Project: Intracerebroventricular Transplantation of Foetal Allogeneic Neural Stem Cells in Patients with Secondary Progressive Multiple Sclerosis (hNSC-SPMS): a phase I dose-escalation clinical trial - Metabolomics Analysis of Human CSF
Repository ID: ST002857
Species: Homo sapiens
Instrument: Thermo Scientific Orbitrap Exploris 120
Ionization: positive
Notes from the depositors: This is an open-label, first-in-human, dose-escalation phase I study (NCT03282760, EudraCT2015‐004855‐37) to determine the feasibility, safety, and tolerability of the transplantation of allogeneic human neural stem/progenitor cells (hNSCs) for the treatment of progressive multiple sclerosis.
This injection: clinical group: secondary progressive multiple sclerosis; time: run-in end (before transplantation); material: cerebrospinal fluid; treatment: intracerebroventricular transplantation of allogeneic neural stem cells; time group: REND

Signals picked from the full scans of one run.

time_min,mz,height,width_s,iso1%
0.69,162.112,9.7e6,1,-
0.69,263.074,1.2e6,3,9
0.69,144.066,8.6e5,2,-
0.69,227.125,2.1e7,1,8
0.69,132.077,1.7e7,2,4
0.69,74.060,1.5e7,1,-
0.69,136.048,6.9e6,1,-
0.69,249.107,2.8e6,1,-
0.69,332.095,1.3e6,2,11
0.70,121.072,3.7e6,1,-
0.70,181.008,2.8e6,1,-
0.70,154.059,2.2e6,1,-
0.70,198.087,1.1e6,1,-
0.71,215.016,2.7e7,1,6
0.71,236.998,1.0e7,1,6
0.71,132.102,7.3e6,1,6
0.71,118.086,7.1e6,1,5
0.71,204.123,5.7e6,1,9
0.71,247.042,5.2e6,1,7
0.71,241.155,5.1e6,1,12
0.71,229.155,3.8e6,1,-
0.71,130.050,3.4e6,1,6
0.71,262.128,3.3e6,1,11
0.71,182.081,3.1e6,1,3
0.71,169.036,2.2e6,1,-
0.71,327.080,2.0e6,1,-
0.71,305.098,1.6e6,1,-
0.71,384.115,1.6e6,1,14
0.71,230.186,1.2e6,1,-
0.71,244.079,1.2e6,2,9
0.71,435.012,1.2e6,1,-
0.71,212.103,1.0e6,1,-
0.71,282.120,9.9e5,1,-
0.71,314.085,9.3e5,1,-
0.71,286.140,9.3e5,1,-
0.71,267.059,9.2e5,1,-
0.71,274.092,9.1e5,1,9
0.71,247.129,9.1e5,1,-
0.71,148.060,9.1e5,1,-
0.71,137.046,8.9e5,1,-
0.71,211.069,8.6e5,1,-
0.71,261.058,4.4e6,1,9
0.71,166.086,3.0e6,1,9
0.71,173.078,2.6e6,1,7
0.71,159.028,1.7e6,1,-
0.71,258.980,1.4e6,1,-
0.71,86.097,9.1e5,1,-
0.72,217.105,9.2e6,2,9
0.72,80.948,1.7e6,3,-
0.72,195.123,1.5e6,2,7
0.72,425.215,9.8e5,2,-
0.73,261.131,1.4e6,3,11
0.87,172.977,1.9e6,6,4
0.90,169.036,9.1e5,1,-
0.91,215.016,2.9e7,1,7
0.91,210.061,1.8e6,1,-
0.91,437.973,1.7e6,1,40
0.91,137.046,1.4e6,1,-
0.91,287.980,1.3e6,1,8
0.91,242.982,1.3e6,2,7
0.91,129.018,1.3e6,1,-
0.91,335.978,9.9e5,1,7
0.91,130.050,2.2e6,1,4
0.91,371.101,1.8e6,67,-
0.91,153.041,9.4e5,1,13
0.92,182.081,3.9e6,1,9
0.92,331.284,1.6e6,68,21
0.92,145.050,8.8e5,67,-
0.94,172.977,1.8e6,9,-
0.99,132.102,4.7e6,7,6
1.06,463.131,8.7e5,64,-
1.07,173.078,9.7e5,6,6
1.10,99.512,1.8e6,62,-
1.13,232.980,9.3e5,7,6
1.26,90.526,9.2e5,60,-
1.42,158.961,2.7e6,47,-
1.45,166.086,2.6e6,14,-
1.72,186.956,1.0e6,46,-
1.73,217.105,3.2e6,2,9
1.73,195.123,1.2e6,2,9
1.74,384.115,3.7e6,1,15
1.75,181.072,2.9e6,2,8
1.77,157.084,8.8e5,2,6
1.77,261.131,1.7e7,1,11
1.77,239.149,1.2e7,1,11
1.77,185.128,3.8e6,1,10
1.77,207.110,3.7e6,1,9
1.77,284.207,2.0e6,1,12
1.77,256.176,2.0e6,1,9
1.78,205.097,7.4e6,1,13
1.78,188.071,6.4e6,1,11
1.78,74.096,2.2e6,42,-
1.79,305.157,5.3e6,1,13
1.79,283.175,3.1e6,1,12
1.79,300.202,3.0e6,1,13
1.79,181.072,2.9e6,1,7
1.79,95.061,2.3e6,2,4
1.79,344.228,1.9e6,1,-
1.79,349.183,1.4e6,1,-
1.80,231.120,2.3e6,1,9
1.80,209.138,1.3e6,1,-
1.80,130.159,1.0e6,2,8
1.80,388.254,9.5e5,1,-
1.81,245.100,8.6e5,1,-
1.82,275.147,1.3e6,1,-
1.83,241.204,1.4e6,1,-
1.83,289.126,1.4e6,1,-
1.83,114.092,1.3e6,1,-
1.83,195.088,1.1e7,1,9
1.83,229.105,2.4e6,1,-
1.83,197.128,1.3e6,1,-
1.83,243.120,1.1e6,1,-
1.84,180.100,4.4e6,1,9
1.84,215.125,2.1e6,1,-
1.84,158.118,1.7e6,1,-
1.84,202.048,3.8e6,1,-
1.84,163.039,2.1e6,1,-
1.84,245.136,1.7e6,1,-
1.84,223.154,1.3e6,2,-
1.84,170.118,1.1e6,1,-
1.84,156.102,1.4e6,1,-
1.84,180.102,1.1e6,1,-
1.84,210.110,1.1e6,1,-
1.85,273.131,4.8e6,1,-
1.85,289.162,1.5e6,2,-
1.86,312.202,1.6e6,1,-
1.87,356.228,8.6e5,1,-
1.88,171.099,2.7e6,2,8
1.88,111.020,2.1e6,20,-
1.88,279.097,9.5e5,1,-
1.89,194.115,5.2e7,1,10
1.89,172.133,4.0e7,1,10
1.89,98.512,5.5e6,69,-
1.89,403.233,4.8e6,18,23
1.89,155.107,3.5e6,1,10
1.89,173.117,2.8e6,1,7
1.89,109.101,2.0e6,1,8
1.89,239.089,1.5e6,1,-
1.89,113.964,1.2e6,12,-
1.89,212.126,9.5e5,2,10
1.89,74.096,2.6e6,6,3
1.90,273.167,4.7e6,1,13
1.90,251.185,1.2e6,1,15
1.91,208.131,1.1e6,1,-
1.91,283.115,1.5e6,1,-
1.92,274.105,2.3e6,1,13
1.92,252.123,1.6e6,1,-
1.93,182.985,2.7e6,1,2
1.93,141.959,1.1e6,1,-
1.93,112.018,8.7e5,21,-
1.94,167.055,5.4e6,1,4
1.94,149.045,4.5e6,1,4
1.94,190.071,2.9e6,1,6
1.94,89.507,3.4e6,20,-
1.94,208.131,3.3e6,1,9
1.94,186.149,1.7e6,1,10
1.94,154.990,1.4e6,16,4
1.95,331.209,2.0e6,1,15
1.96,185.115,6.7e6,2,8
1.96,220.131,1.9e6,1,11
1.96,257.136,1.6e6,1,-
1.96,163.133,1.4e6,1,8
1.96,239.089,1.2e6,1,9
1.97,229.141,2.6e6,1,10
1.97,279.204,9.1e5,1,-
1.97,264.157,9.2e5,1,-
1.98,114.074,1.2e7,1,6
1.98,110.020,7.4e6,16,-
1.98,233.078,1.6e7,1,12
1.98,274.274,3.4e6,1,17
1.98,149.060,1.4e6,1,-
1.99,216.196,1.9e6,1,-
1.99,238.178,1.2e6,1,-
1.99,425.215,1.7e6,22,-
2.00,144.982,9.8e6,17,-
2.00,222.146,9.1e6,1,11
2.00,200.165,5.0e6,1,12
2.00,146.980,4.9e6,17,-
2.00,226.180,3.3e6,1,12
2.00,244.191,2.9e6,1,-
2.00,266.173,2.0e6,1,-
2.01,387.274,1.0e6,2,23
2.01,427.267,5.8e6,2,21
2.01,234.146,1.6e6,1,-
2.02,178.099,5.3e6,1,-
2.02,180.096,1.6e6,1,-
2.02,315.178,2.5e6,1,14
2.04,213.110,5.5e6,2,10
2.04,230.211,1.0e6,1,-
2.05,236.162,5.5e6,2,12
2.05,214.180,3.7e6,1,12
2.06,295.227,2.1e6,2,17
2.06,227.164,1.2e6,1,-
2.06,144.138,1.7e6,1,-
2.06,228.269,1.3e6,2,16
2.07,331.248,3.9e6,2,20
2.07,313.237,8.7e5,2,16
2.07,299.110,8.7e6,1,13
2.07,427.267,5.3e6,1,23
2.07,353.230,4.6e6,1,20
